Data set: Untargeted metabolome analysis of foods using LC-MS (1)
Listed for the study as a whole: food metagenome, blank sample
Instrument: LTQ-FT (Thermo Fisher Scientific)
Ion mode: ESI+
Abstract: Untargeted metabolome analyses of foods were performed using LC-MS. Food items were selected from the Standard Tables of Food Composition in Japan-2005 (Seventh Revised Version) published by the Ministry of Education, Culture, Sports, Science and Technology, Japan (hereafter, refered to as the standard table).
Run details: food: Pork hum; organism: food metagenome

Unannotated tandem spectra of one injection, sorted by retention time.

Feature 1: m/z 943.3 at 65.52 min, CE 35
peak 278.1 53
peak 496.9 100
peak 545.3 30
peak 738.7 19
peak 797.2 87
peak 823.1 32

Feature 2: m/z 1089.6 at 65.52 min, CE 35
peak 973.1 100
peak 1023.7 61

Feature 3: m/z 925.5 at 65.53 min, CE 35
peak 781.8 73
peak 791.4 100

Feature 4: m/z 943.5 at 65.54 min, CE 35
peak 605.2 18
peak 617.1 18
peak 618.7 48
peak 619.5 100
peak 783.0 7
peak 798.2 10
peak 799.2 24
peak 925.9 34

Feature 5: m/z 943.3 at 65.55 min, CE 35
peak 263.6 51
peak 441.5 39
peak 472.5 10
peak 575.2 100
peak 599.4 30
peak 796.7 42

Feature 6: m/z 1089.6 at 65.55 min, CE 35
peak 354.5 56
peak 742.2 56
peak 857.7 100

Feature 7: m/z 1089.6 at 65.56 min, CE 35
peak 434.8 50
peak 640.2 40
peak 895.4 100

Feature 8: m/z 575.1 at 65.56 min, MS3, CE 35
peak 146.6 64
peak 388.3 100

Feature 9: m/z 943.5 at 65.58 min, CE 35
peak 305.4 100
peak 441.3 29
peak 442.3 23
peak 443.2 62
peak 553.4 20
peak 583.7 25
peak 600.5 62
peak 798.4 79
peak 938.8 81

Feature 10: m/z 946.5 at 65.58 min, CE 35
peak 359.8 100
peak 788.6 74
peak 827.6 72
peak 868.7 42

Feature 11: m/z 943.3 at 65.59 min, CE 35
peak 659.4 100

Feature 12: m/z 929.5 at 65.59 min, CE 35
peak 911.4 100

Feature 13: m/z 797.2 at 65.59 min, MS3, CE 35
peak 261.1 85
peak 351.1 47
peak 379.1 29
peak 395.9 31
peak 423.7 49
peak 441.4 68
peak 519.5 60
peak 549.4 68
peak 599.0 37
peak 599.7 97
peak 617.1 100
peak 761.1 74

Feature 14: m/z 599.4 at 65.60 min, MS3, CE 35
peak 235.0 8
peak 241.3 7
peak 245.3 5
peak 247.2 21
peak 257.3 6
peak 259.2 8
peak 269.4 5
peak 281.0 7
peak 351.1 13
peak 365.1 5
peak 379.1 13
peak 391.2 5
peak 405.3 5
peak 419.4 4
peak 423.4 91
peak 427.5 5
peak 435.1 6
peak 441.3 25
peak 447.4 4
peak 451.5 5
peak 545.0 5
peak 581.5 100

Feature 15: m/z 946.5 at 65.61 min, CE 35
peak 443.3 100
peak 553.5 60
peak 817.3 55

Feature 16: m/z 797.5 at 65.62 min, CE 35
peak 327.4 3
peak 365.3 3
peak 405.4 8
peak 423.4 63
peak 441.4 66
peak 451.2 2
peak 581.4 35
peak 598.8 18
peak 599.4 100
peak 616.8 17
peak 617.4 4
peak 634.5 4

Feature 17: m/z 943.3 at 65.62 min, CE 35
peak 332.3 73
peak 383.7 93
peak 764.3 100

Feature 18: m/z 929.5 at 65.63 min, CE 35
peak 850.1 100

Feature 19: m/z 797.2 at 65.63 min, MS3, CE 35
peak 303.0 9
peak 307.5 8
peak 309.1 14
peak 315.3 20
peak 323.2 3
peak 338.9 11
peak 375.3 10
peak 405.4 29
peak 423.2 28
peak 441.2 100
peak 458.3 16
peak 563.5 8
peak 571.3 17
peak 581.3 9
peak 599.2 100
peak 599.9 16
peak 617.1 57

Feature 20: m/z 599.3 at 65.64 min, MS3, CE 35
peak 191.1 3
peak 201.1 3
peak 203.2 4
peak 217.2 4
peak 219.1 3
peak 231.2 4
peak 243.8 3
peak 285.2 3
peak 311.1 5
peak 335.4 3
peak 351.2 5
peak 363.4 5
peak 367.1 4
peak 379.2 3
peak 380.9 3
peak 393.4 4
peak 405.5 11
peak 421.4 3
peak 423.4 56
peak 441.4 20
peak 563.3 9
peak 581.4 100

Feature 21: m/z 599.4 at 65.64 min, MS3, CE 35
peak 199.3 18
peak 201.0 12
peak 203.3 7
peak 221.5 10
peak 227.2 10
peak 245.2 14
peak 247.3 7
peak 261.3 7
peak 287.4 13
peak 295.4 11
peak 297.4 5
peak 355.2 6
peak 365.4 13
peak 379.3 15
peak 404.7 14
peak 405.5 24
peak 423.4 99
peak 439.2 11
peak 441.3 52
peak 457.4 5
peak 537.4 7
peak 581.4 100

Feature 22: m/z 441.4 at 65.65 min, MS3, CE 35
peak 175.0 12
peak 177.1 5
peak 192.6 4
peak 194.8 9
peak 203.2 8
peak 206.6 4
peak 215.1 7
peak 217.1 10
peak 219.2 2
peak 257.4 7
peak 259.3 11
peak 269.3 7
peak 283.2 18
peak 287.3 8
peak 311.5 4
peak 365.6 9
peak 423.5 100

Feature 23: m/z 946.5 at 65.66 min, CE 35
peak 263.7 100
peak 616.8 92

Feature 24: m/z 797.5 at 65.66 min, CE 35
peak 332.9 3
peak 351.1 3
peak 379.2 5
peak 405.4 4
peak 419.3 2
peak 423.4 37
peak 441.3 54
peak 581.5 27
peak 599.4 100
peak 617.1 15

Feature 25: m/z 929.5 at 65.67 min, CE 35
peak 532.4 100

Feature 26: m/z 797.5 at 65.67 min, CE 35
peak 231.4 4
peak 234.3 5
peak 311.9 6
peak 366.4 7
peak 384.3 4
peak 406.2 5
peak 407.6 7
peak 423.6 20
peak 424.4 25
peak 425.5 12
peak 441.4 35
peak 442.3 41
peak 443.0 18
peak 461.2 10
peak 582.4 9
peak 583.3 15
peak 599.4 34
peak 600.4 54
peak 601.4 100
peak 618.2 4
peak 619.1 23
peak 780.8 5

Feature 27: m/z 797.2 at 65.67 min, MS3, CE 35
peak 285.3 4
peak 301.1 4
peak 365.3 8
peak 423.5 7
peak 441.2 24
peak 459.2 7
peak 581.4 11
peak 599.4 100
peak 616.8 5
peak 621.1 2
peak 743.2 9
peak 774.8 4

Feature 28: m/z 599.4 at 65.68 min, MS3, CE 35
peak 214.9 3
peak 229.0 10
peak 233.1 3
peak 273.4 5
peak 283.3 4
peak 300.4 2
peak 313.4 4
peak 351.2 8
peak 365.1 10
peak 369.1 4
peak 379.6 2
peak 383.4 6
peak 403.4 3
peak 405.5 13
peak 411.3 7
peak 419.3 3
peak 423.4 62
peak 439.6 2
peak 441.4 43
peak 506.4 5
peak 507.6 2
peak 581.4 100

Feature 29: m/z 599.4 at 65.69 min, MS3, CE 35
peak 187.3 5
peak 189.3 11
peak 191.1 9
peak 241.3 2
peak 247.2 19
peak 259.0 8
peak 327.1 4
peak 329.5 6
peak 365.5 8
peak 379.3 3
peak 405.3 31
peak 411.3 12
peak 423.4 43
peak 441.2 36
peak 446.9 4
peak 455.2 2
peak 459.6 4
peak 463.3 9
peak 527.4 8
peak 581.5 100

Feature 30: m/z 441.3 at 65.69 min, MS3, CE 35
peak 134.9 4
peak 147.3 3
peak 163.0 2
peak 165.1 10
peak 175.3 3
peak 195.1 4
peak 207.3 15
peak 227.4 4
peak 229.3 3
peak 240.8 7
peak 243.3 2
peak 247.3 6
peak 261.2 3
peak 275.2 9
peak 301.2 7
peak 313.3 5
peak 329.2 5
peak 369.1 3
peak 381.4 6
peak 405.4 4
peak 423.4 100

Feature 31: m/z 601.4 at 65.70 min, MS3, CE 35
peak 211.5 100
peak 230.2 36
peak 247.0 5
peak 248.2 13
peak 258.2 38
peak 380.4 19
peak 407.5 24
peak 423.6 26
peak 424.3 15
peak 425.4 18
peak 443.4 25
peak 583.4 20

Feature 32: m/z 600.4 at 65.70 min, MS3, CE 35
peak 206.8 14
peak 264.1 100

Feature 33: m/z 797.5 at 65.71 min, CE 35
peak 405.3 6
peak 423.5 50
peak 441.3 54
peak 581.4 22
peak 599.3 100
peak 617.0 15

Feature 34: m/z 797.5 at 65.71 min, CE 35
peak 261.2 2
peak 312.4 3
peak 352.2 18
peak 366.0 6
peak 378.3 5
peak 405.3 2
peak 406.7 3
peak 423.4 30
peak 424.5 18
peak 441.4 19
peak 442.4 36
peak 476.4 5
peak 564.5 2
peak 581.4 21
peak 582.5 46
peak 599.6 56
peak 600.4 100
peak 610.0 4
peak 617.2 14
peak 618.3 8
peak 716.5 4
peak 797.8 3

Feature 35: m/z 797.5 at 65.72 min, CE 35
peak 243.2 6
peak 260.0 7
peak 277.3 7
peak 367.4 7
peak 407.8 3
peak 423.5 8
peak 424.4 23
peak 425.4 10
peak 428.4 2
peak 441.4 11
peak 442.3 12
peak 443.4 11
peak 540.3 3
peak 581.5 5
peak 582.2 5
peak 583.3 32
peak 599.5 18
peak 600.4 37
peak 601.3 100
peak 618.4 3
peak 619.3 6
peak 781.2 12

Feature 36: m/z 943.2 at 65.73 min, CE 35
peak 787.4 100

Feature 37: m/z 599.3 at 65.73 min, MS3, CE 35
peak 203.0 22
peak 206.9 6
peak 227.2 2
peak 267.0 5
peak 287.1 12
peak 297.5 5
peak 300.8 4
peak 351.4 8
peak 363.4 10
peak 383.0 8
peak 405.2 7
peak 423.5 63
peak 441.4 9
peak 506.6 10
peak 563.6 2
peak 581.5 100

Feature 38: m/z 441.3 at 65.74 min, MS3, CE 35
peak 173.3 9
peak 185.2 3
peak 195.1 2
peak 217.1 5
peak 233.2 4
peak 243.4 9
peak 267.3 9
peak 313.2 6
peak 365.3 4
peak 383.3 3
peak 423.5 100

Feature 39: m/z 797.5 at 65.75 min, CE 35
peak 248.3 3
peak 260.4 3
peak 300.3 10
peak 347.2 3
peak 354.2 3
peak 384.5 3
peak 406.4 20
peak 423.8 21
peak 424.5 62
peak 426.4 5
peak 441.4 36
peak 442.3 57
peak 484.4 6
peak 521.9 2
peak 581.6 24
peak 582.4 12
peak 600.0 100
peak 600.7 12
peak 617.7 19
peak 618.6 6

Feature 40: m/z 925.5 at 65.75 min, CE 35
peak 745.2 100
peak 925.7 78

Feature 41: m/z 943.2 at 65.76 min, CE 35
peak 511.5 73
peak 540.1 100

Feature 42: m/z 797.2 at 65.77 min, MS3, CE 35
peak 233.2 9
peak 245.5 11
peak 351.1 3
peak 423.4 27
peak 441.3 26
peak 599.4 100

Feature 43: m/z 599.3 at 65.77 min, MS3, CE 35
peak 203.3 14
peak 205.1 4
peak 207.4 3
peak 217.4 9
peak 227.2 7
peak 231.0 4
peak 233.0 6
peak 275.1 6
peak 281.3 10
peak 286.8 5
peak 295.6 4
peak 329.4 5
peak 393.4 4
peak 423.4 50
peak 441.4 34
peak 447.4 3
peak 471.4 4
peak 499.4 5
peak 501.5 7
peak 521.2 5
peak 527.5 3
peak 581.4 100

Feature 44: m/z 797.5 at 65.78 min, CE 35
peak 259.3 2
peak 274.4 3
peak 281.4 2
peak 328.1 4
peak 339.1 6
peak 405.2 4
peak 406.2 4
peak 418.3 3
peak 423.8 23
peak 424.5 18
peak 432.2 3
peak 441.4 28
peak 442.3 35
peak 459.6 3
peak 564.8 3
peak 581.5 17
peak 582.4 19
peak 599.3 38
peak 600.3 100
peak 617.2 4
peak 618.3 9
peak 754.6 4

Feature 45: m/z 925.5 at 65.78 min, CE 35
peak 291.5 100
peak 334.0 28
peak 774.6 58

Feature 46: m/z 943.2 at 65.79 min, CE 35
peak 508.1 71
peak 605.7 100
peak 640.4 46
peak 943.5 96

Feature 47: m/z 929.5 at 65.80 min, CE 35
peak 421.1 33
peak 608.4 25
peak 831.4 100
peak 842.7 85
peak 904.7 50

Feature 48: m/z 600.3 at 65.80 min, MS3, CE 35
peak 192.9 5
peak 215.1 9
peak 228.4 24
peak 271.3 25
peak 352.2 11
peak 366.0 5
peak 383.4 10
peak 405.5 6
peak 419.3 34
peak 424.5 60
peak 435.4 20
peak 525.3 9
peak 545.6 32
peak 564.5 24
peak 582.5 100

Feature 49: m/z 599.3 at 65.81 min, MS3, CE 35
peak 245.4 59
peak 423.3 100
peak 441.5 93

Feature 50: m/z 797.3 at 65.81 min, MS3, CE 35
peak 257.3 5
peak 275.3 3
peak 365.0 3
peak 405.6 26
peak 423.3 18
peak 441.5 100
peak 581.4 22
peak 599.2 51
peak 634.2 3

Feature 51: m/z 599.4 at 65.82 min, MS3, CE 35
peak 201.4 11
peak 203.0 7
peak 216.9 4
peak 229.4 16
peak 233.2 14
peak 257.2 5
peak 273.3 4
peak 281.6 4
peak 321.4 4
peak 351.0 19
peak 363.4 7
peak 379.1 6
peak 383.6 8
peak 395.7 9
peak 405.4 10
peak 411.4 4
peak 423.4 100
peak 441.2 47
peak 493.7 6
peak 527.3 5
peak 553.5 8
peak 581.4 100

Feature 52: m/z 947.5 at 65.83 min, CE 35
peak 328.1 12
peak 433.0 12
peak 442.4 13
peak 462.4 54
peak 602.8 29
peak 761.5 100

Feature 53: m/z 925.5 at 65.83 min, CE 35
peak 384.1 24
peak 403.2 25
peak 405.5 65
peak 599.1 100
peak 599.7 41
peak 617.4 19
peak 699.9 12
peak 767.8 10

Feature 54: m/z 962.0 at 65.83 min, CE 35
peak 327.6 20
peak 558.9 56
peak 563.5 39
peak 601.4 39
peak 660.1 56
peak 664.5 38
peak 798.1 99
peak 881.5 100

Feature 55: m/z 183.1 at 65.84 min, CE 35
peak 129.0 12
peak 146.8 49
peak 164.9 100

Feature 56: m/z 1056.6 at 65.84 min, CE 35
peak 635.7 26
peak 867.9 22
peak 907.9 100
peak 952.1 22

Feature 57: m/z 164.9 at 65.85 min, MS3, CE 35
peak 68.6 2
peak 91.1 3
peak 126.8 3
peak 128.2 4
peak 128.9 19
peak 146.9 100

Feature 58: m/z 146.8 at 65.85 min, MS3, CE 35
peak 68.9 100
peak 92.8 32
peak 111.1 27
peak 128.8 61

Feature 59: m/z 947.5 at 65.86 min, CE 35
peak 426.0 7
peak 443.2 18
peak 507.4 5
peak 603.4 100
peak 606.7 25
peak 623.5 8
peak 685.5 18
peak 801.1 37
peak 856.4 84
peak 864.6 8
peak 888.8 13
peak 930.5 29

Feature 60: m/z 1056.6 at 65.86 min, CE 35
peak 295.2 86
peak 642.7 100

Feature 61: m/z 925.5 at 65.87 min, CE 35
peak 313.5 37
peak 371.7 12
peak 518.5 100
peak 764.2 29
peak 787.1 35
peak 906.7 73

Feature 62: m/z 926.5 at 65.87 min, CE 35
peak 483.8 56
peak 851.2 100
peak 855.0 69
peak 889.7 63
peak 908.6 87

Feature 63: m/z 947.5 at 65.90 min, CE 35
peak 331.1 53
peak 415.4 20
peak 659.6 15
peak 706.1 100
